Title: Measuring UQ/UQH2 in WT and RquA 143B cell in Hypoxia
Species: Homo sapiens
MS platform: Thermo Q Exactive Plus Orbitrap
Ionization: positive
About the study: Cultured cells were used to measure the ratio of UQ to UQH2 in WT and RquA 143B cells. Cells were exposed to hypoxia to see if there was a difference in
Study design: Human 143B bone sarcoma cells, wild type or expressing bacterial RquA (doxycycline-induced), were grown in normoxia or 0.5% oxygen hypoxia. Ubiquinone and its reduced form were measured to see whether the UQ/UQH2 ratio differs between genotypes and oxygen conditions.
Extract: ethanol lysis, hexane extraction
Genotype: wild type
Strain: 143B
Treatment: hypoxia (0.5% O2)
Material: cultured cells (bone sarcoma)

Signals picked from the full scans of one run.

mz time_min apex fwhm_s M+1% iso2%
616.641 9.66 1.3e5 5 - -
722.512 9.66 3.6e4 10 - -
802.579 9.67 3.9e4 1 - -
823.652 9.69 3.7e4 5 - -
714.539 9.70 4.4e4 3 - -
826.560 9.70 1.2e5 2 - -
729.525 9.70 7.6e4 1 - -
799.538 9.70 4.4e4 1 - -
856.592 9.70 1.3e5 1 56 -
831.571 9.70 1.1e5 1 - -
844.610 9.70 5.3e4 1 - -
613.342 9.70 5.1e4 1 - -
890.680 9.71 6.3e4 2 - -
861.646 9.71 1.2e5 1 - -
892.696 9.71 8.0e4 2 77 -
828.661 9.71 1.6e5 1 - -
846.620 9.71 1.4e5 1 54 -
866.686 9.71 1.4e5 1 - -
714.517 9.71 1.1e5 2 - -
891.701 9.71 6.0e4 1 - -
702.549 9.71 1.6e5 2 - -
833.064 9.71 7.9e4 1 - -
910.632 9.71 6.6e4 1 - -
678.532 9.71 6.6e4 1 - -
710.514 9.71 1.5e5 1 - -
852.655 9.71 1.3e5 3 56 -
777.644 9.71 1.2e5 2 - -
681.581 9.71 3.7e4 2 - -
821.450 9.71 1.4e5 1 - -
778.021 9.71 1.2e5 1 - -
827.064 9.71 1.2e5 3 73 -
824.070 9.71 1.0e5 1 - -
773.011 9.71 9.7e4 1 - -
772.010 9.71 9.4e4 1 - -
656.568 9.71 6.6e4 3 - -
607.502 9.71 6.0e4 1 - -
739.522 9.71 5.2e4 1 - -
639.571 9.72 1.4e5 2 40 -
763.032 9.72 9.6e4 1 - -
655.566 9.72 1.6e5 3 40 -
761.039 9.72 1.6e5 3 - -
899.513 9.72 1.5e5 2 - -
779.033 9.72 1.5e5 1 - -
756.034 9.72 9.9e4 2 - -
938.510 9.72 8.7e4 1 - -
748.022 9.72 7.5e4 1 - -
607.566 9.72 5.8e4 1 - -
895.519 9.72 1.4e5 2 - -
826.064 9.72 1.3e5 2 - -
754.035 9.72 1.1e5 3 - -
698.403 9.72 1.0e5 2 - -
898.519 9.72 9.4e4 1 - -
760.302 9.72 9.4e4 5 - -
747.023 9.72 4.8e4 1 - -
857.006 9.72 1.4e5 2 - -
868.012 9.72 1.3e5 1 - -
849.993 9.72 1.2e5 1 - -
929.552 9.72 1.2e5 2 - -
829.625 9.72 1.2e5 1 110 -
882.031 9.72 1.0e5 1 - -
928.517 9.72 1.0e5 1 - -
852.021 9.72 9.0e4 1 - -
726.546 9.72 8.9e4 3 - -
837.024 9.72 8.6e4 1 - -
846.004 9.72 8.6e4 1 - -
727.569 9.72 7.8e4 1 - -
884.030 9.72 7.6e4 2 - -
746.300 9.72 6.1e4 2 - -
746.349 9.72 5.3e4 1 - -
715.518 9.72 4.1e4 1 - -
837.667 9.72 1.4e5 1 - -
843.992 9.72 1.3e5 3 - -
846.996 9.72 1.1e5 1 - -
890.014 9.72 1.0e5 2 - -
772.022 9.72 9.8e4 1 - -
879.021 9.72 9.7e4 2 - -
889.019 9.72 7.6e4 1 - -
802.510 9.73 1.6e5 2 - -
885.496 9.73 1.5e5 3 - -
883.507 9.73 1.4e5 1 - -
925.502 9.73 1.2e5 3 - -
697.901 9.73 1.2e5 2 - -
800.528 9.73 1.2e5 1 - -
860.017 9.73 1.2e5 2 - -
878.028 9.73 1.2e5 1 142 -
825.056 9.73 1.1e5 1 - -
912.501 9.73 1.1e5 2 - -
875.019 9.73 1.0e5 3 - -
930.517 9.73 8.2e4 2 - -
894.011 9.73 6.7e4 1 - -
835.484 9.73 1.6e5 3 - -
842.500 9.73 1.5e5 2 - -
755.029 9.73 1.5e5 3 - -
787.051 9.73 1.5e5 1 - -
842.706 9.73 1.5e5 3 - -
896.516 9.73 1.4e5 2 - -
870.016 9.73 1.3e5 1 86 -
799.507 9.73 1.3e5 2 - -
945.501 9.73 7.9e4 1 - -
914.487 9.73 7.6e4 1 - -
780.042 9.73 1.7e5 2 - -
844.495 9.73 1.6e5 2 73 -
845.480 9.73 1.6e5 2 - -
822.463 9.73 1.6e5 3 - -
894.507 9.73 1.6e5 1 - -
848.000 9.73 1.5e5 3 84 -
851.004 9.73 1.5e5 3 - -
856.006 9.73 1.5e5 2 - -
927.529 9.73 1.4e5 3 - -
827.579 9.73 1.4e5 2 73 -
862.018 9.73 1.3e5 2 - -
860.028 9.73 1.0e5 1 - -
926.489 9.73 9.5e4 2 - -
866.668 9.73 9.5e4 1 107 -
841.009 9.73 8.9e4 1 - -
738.526 9.73 8.6e4 3 - -
908.511 9.73 7.8e4 1 - -
888.019 9.73 7.4e4 2 - -
863.010 9.73 1.5e5 2 - -
779.024 9.73 1.5e5 2 - -
869.010 9.73 1.3e5 2 144 -
911.496 9.73 1.3e5 2 - -
797.445 9.73 1.2e5 2 - -
880.017 9.73 9.8e4 2 - -
873.022 9.73 8.4e4 2 - -
944.482 9.73 7.9e4 1 - -
823.085 9.73 7.4e4 1 - -
863.648 9.73 7.2e4 4 - -
697.401 9.73 5.3e4 1 - -
880.500 9.73 1.6e5 2 - -
872.505 9.73 1.6e5 1 - -
897.511 9.73 1.3e5 3 - -
767.041 9.73 1.3e5 4 - -
698.904 9.73 1.2e5 2 55 -
846.015 9.73 1.1e5 2 - -
832.470 9.73 9.0e4 2 - -
764.032 9.73 8.6e4 2 - -
854.033 9.73 8.0e4 1 - -
910.502 9.73 7.9e4 1 - -
874.027 9.73 7.8e4 1 - -
952.442 9.73 7.5e4 1 - -
814.211 9.73 5.2e4 1 - -
878.518 9.74 1.6e5 4 - -
884.503 9.74 1.2e5 2 - -
841.997 9.74 1.2e5 1 - -
922.497 9.74 1.1e5 1 77 -
770.035 9.74 1.0e5 3 - -
842.995 9.74 1.0e5 1 - -
600.508 9.74 9.4e4 7 - -
760.040 9.74 9.3e4 4 - -
851.489 9.74 1.6e5 1 - -
818.062 9.74 1.6e5 1 - -
773.034 9.74 1.1e5 1 - -
825.488 9.74 1.1e5 2 - -
833.476 9.74 9.7e4 2 - -
840.506 9.74 9.5e4 1 - -
886.011 9.74 7.5e4 2 - -
905.992 9.74 7.1e4 1 - -
651.534 9.74 5.9e4 3 - -
803.211 9.74 4.9e4 1 - -
882.517 9.74 1.5e5 2 - -
902.516 9.74 1.5e5 3 - -
806.457 9.74 1.5e5 2 - -
860.998 9.74 1.3e5 2 - -
866.011 9.74 1.1e5 2 - -
854.997 9.74 1.1e5 1 - -
851.680 9.74 1.1e5 1 - -
763.038 9.74 1.0e5 2 - -
874.013 9.74 9.1e4 1 - -
834.996 9.74 8.7e4 1 82 -
748.032 9.74 5.9e4 2 - -
740.384 9.74 4.5e4 2 - -
607.510 9.74 1.1e5 4 47 -
854.006 9.74 1.0e5 2 - -
702.541 9.74 7.6e4 3 - -
727.558 9.74 4.3e4 1 - -
884.019 9.74 6.7e4 1 - -
841.991 9.74 6.5e4 1 - -
661.880 9.74 4.6e4 3 - -
626.616 9.74 3.6e4 2 - -
848.667 9.75 1.5e5 2 - -
872.516 9.75 1.2e5 2 - -
848.009 9.75 1.1e5 1 - -
852.007 9.75 1.0e5 1 - -
904.530 9.75 8.1e4 1 - -
737.570 9.75 8.1e4 2 - -
771.039 9.75 7.4e4 2 - -
913.519 9.75 6.7e4 1 - -
628.621 9.75 6.6e4 1 - -
605.822 9.75 6.0e4 2 74 -
758.044 9.75 4.9e4 3 - -
862.637 9.75 1.4e5 2 - -
882.504 9.75 1.4e5 1 - -
837.997 9.75 9.4e4 1 - -
883.496 9.75 9.3e4 1 - -
840.498 9.75 8.8e4 0 - -
759.042 9.75 7.2e4 2 - -
931.500 9.75 6.8e4 1 - -
882.014 9.75 6.7e4 1 - -
678.537 9.75 5.3e4 2 - -
855.479 9.75 1.3e5 1 - -
858.487 9.75 1.2e5 1 - -
843.465 9.75 1.0e5 1 - -
866.684 9.75 9.0e4 2 97 -
660.880 9.75 8.0e4 2 88 -
664.524 9.75 5.6e4 2 - -
838.634 9.75 1.6e5 2 - -
807.079 9.75 1.4e5 1 - -
655.569 9.75 7.3e4 4 - -
893.505 9.75 7.1e4 2 - -
753.045 9.75 6.9e4 2 - -
766.052 9.75 6.8e4 3 - -
660.384 9.75 5.8e4 7 - -
831.578 9.75 6.8e4 1 - -
628.627 9.75 5.4e4 2 - -
839.496 9.75 1.0e5 1 - -
827.567 9.75 5.3e4 1 - -
728.546 9.76 1.1e5 4 - -
823.466 9.76 7.9e4 1 - -
859.485 9.76 7.3e4 1 - -
863.003 9.76 6.9e4 2 - -
858.006 9.76 6.9e4 1 - -
881.501 9.76 1.0e5 2 - -
892.517 9.76 9.8e4 2 - -
861.624 9.76 9.0e4 4 - -
866.003 9.76 7.3e4 1 - -
875.000 9.76 5.4e4 1 - -
909.527 9.76 4.9e4 1 - -
803.058 9.76 1.1e5 1 - -
776.024 9.76 9.3e4 2 - -
786.053 9.76 7.9e4 1 - -
881.007 9.76 5.5e4 1 - -
640.644 9.76 4.4e4 1 - -
892.684 9.76 4.2e4 2 - -
791.047 9.76 7.6e4 1 - -
799.053 9.76 6.7e4 2 - -
845.496 9.76 6.6e4 2 - -
942.473 9.76 6.4e4 2 - -
714.529 9.76 4.4e4 1 - -
745.042 9.76 3.8e4 1 - -
825.526 9.76 3.8e4 1 - -
808.076 9.76 8.4e4 1 - -
856.505 9.76 6.7e4 1 - -
771.028 9.76 6.5e4 1 - -
759.039 9.76 5.7e4 4 - -
772.059 9.76 4.4e4 2 - -
852.655 9.77 5.2e4 2 - -
843.712 9.77 4.6e4 3 - -
723.518 9.77 5.9e4 1 - -
846.624 9.77 4.9e4 1 - -
605.330 9.77 3.9e4 2 - -
833.592 9.77 7.0e4 1 - -
887.506 9.77 9.0e4 1 - -
831.574 9.77 5.6e4 1 - -
850.999 9.77 4.9e4 1 - -
885.522 9.78 6.8e4 1 - -
808.068 9.78 6.4e4 1 - -
871.517 9.78 6.0e4 1 - -
737.566 9.78 5.8e4 3 - -
604.538 9.78 5.1e4 6 - -
927.512 9.78 4.5e4 4 - -
817.048 9.78 4.4e4 1 - -
786.043 9.78 6.9e4 1 - -
678.525 9.78 3.8e4 1 - -
859.516 9.78 5.9e4 1 - -
815.066 9.79 5.7e4 1 - -
777.538 9.79 5.0e4 1 - -
632.635 9.79 4.5e4 3 - -
886.516 9.79 7.7e4 2 - -
828.662 9.79 7.1e4 1 - -
723.505 9.79 4.8e4 2 - -
883.498 9.79 3.9e4 3 - -
884.497 9.79 5.0e4 5 - -
807.062 9.79 4.4e4 1 - -
849.656 9.79 4.5e4 9 - -
830.569 9.80 6.9e4 2 - -
864.646 9.80 5.0e4 1 - -
814.066 9.80 4.3e4 1 - -
778.046 9.80 3.6e4 3 - -
765.049 9.80 3.6e4 2 - -
871.504 9.80 4.2e4 2 - -
738.523 9.80 3.9e4 1 - -
790.038 9.80 3.8e4 1 - -
817.570 9.80 4.0e4 2 104 -
659.879 9.80 3.7e4 7 - -
861.644 9.80 7.9e4 4 - -
901.501 9.80 4.7e4 1 - -
633.645 9.80 3.6e4 3 - -
899.495 9.80 3.7e4 6 - -
848.648 9.81 6.6e4 6 - -
628.535 9.81 3.7e4 8 - -
849.484 9.81 6.0e4 1 - -
805.591 9.81 7.6e4 1 - -
631.566 9.81 4.9e4 5 - -
863.638 9.81 4.0e4 5 - -
792.047 9.81 3.7e4 4 - -
632.646 9.82 5.0e4 4 - -
604.530 9.82 4.7e4 1 - -
884.482 9.82 3.7e4 1 - -
839.441 9.82 3.6e4 1 - -
875.478 9.82 5.6e4 9 - -
882.493 9.83 4.3e4 2 - -
848.471 9.83 9.7e4 9 - -
856.423 9.84 6.5e4 6 - -
757.573 9.84 4.2e4 1 - -
861.484 9.84 4.0e4 3 - -
828.655 9.84 4.4e4 1 - -
722.586 9.84 1.3e5 2 - -
852.484 9.84 9.0e4 9 - -
857.449 9.84 4.0e4 6 - -
858.466 9.84 5.6e4 2 - -
728.556 9.84 5.2e4 1 - -
886.530 9.84 4.7e4 1 - -
659.376 9.84 4.3e4 5 - -
849.479 9.85 5.3e4 5 - -
902.536 9.85 3.6e4 6 - -
836.476 9.85 4.9e4 5 - -
838.439 9.85 4.0e4 6 - -
857.432 9.85 4.0e4 1 - -
851.483 9.85 8.8e4 10 - -
858.479 9.85 7.4e4 11 - -
860.464 9.85 5.1e4 4 - -
886.512 9.85 5.0e4 3 - -
887.564 9.85 4.6e4 1 - -
757.576 9.86 3.8e4 1 - -
659.380 9.86 3.9e4 2 - -
864.503 9.86 5.1e4 6 - -
728.543 9.86 5.6e4 2 - -
613.614 9.86 4.3e4 7 - -
795.485 9.87 5.6e4 7 - -
882.487 9.87 4.1e4 5 - -
903.570 9.87 4.1e4 4 - -
872.492 9.87 3.7e4 2 - -
861.466 9.87 4.1e4 2 - -
868.520 9.87 3.9e4 4 - -
877.493 9.88 6.6e4 9 - -
861.646 9.88 5.5e4 1 - -
659.375 9.88 3.9e4 2 - -
607.506 9.88 3.8e4 8 - -
884.498 9.88 4.4e4 2 - -
844.486 9.88 3.8e4 2 - -
860.488 9.89 4.3e4 5 - -
886.509 9.90 5.1e4 7 - -
888.539 9.90 4.1e4 2 61 -
837.641 9.91 6.0e4 3 - -
887.559 9.91 4.5e4 1 - -
859.507 9.92 3.8e4 1 - -
731.583 9.92 5.4e4 6 - -
757.564 9.93 4.8e4 6 - -
630.633 9.94 5.6e4 8 - -
859.489 9.94 4.4e4 3 - -
728.542 9.95 5.9e4 3 - -
842.730 9.95 4.5e4 1 - -
862.498 9.95 3.6e4 4 76 -
840.669 9.95 7.1e4 1 - -
848.660 9.95 5.3e4 4 - -
864.669 9.95 4.4e4 2 - -
846.484 9.95 3.7e4 2 - -
632.646 9.96 4.6e4 3 - -
840.644 9.96 5.6e4 1 - -
801.661 9.97 9.8e4 2 - -
886.498 9.97 4.4e4 1 - -
838.526 9.97 3.6e4 1 - -
837.630 9.98 7.6e4 3 - -
757.561 9.98 5.0e4 2 - -
837.637 9.99 6.8e4 1 - -
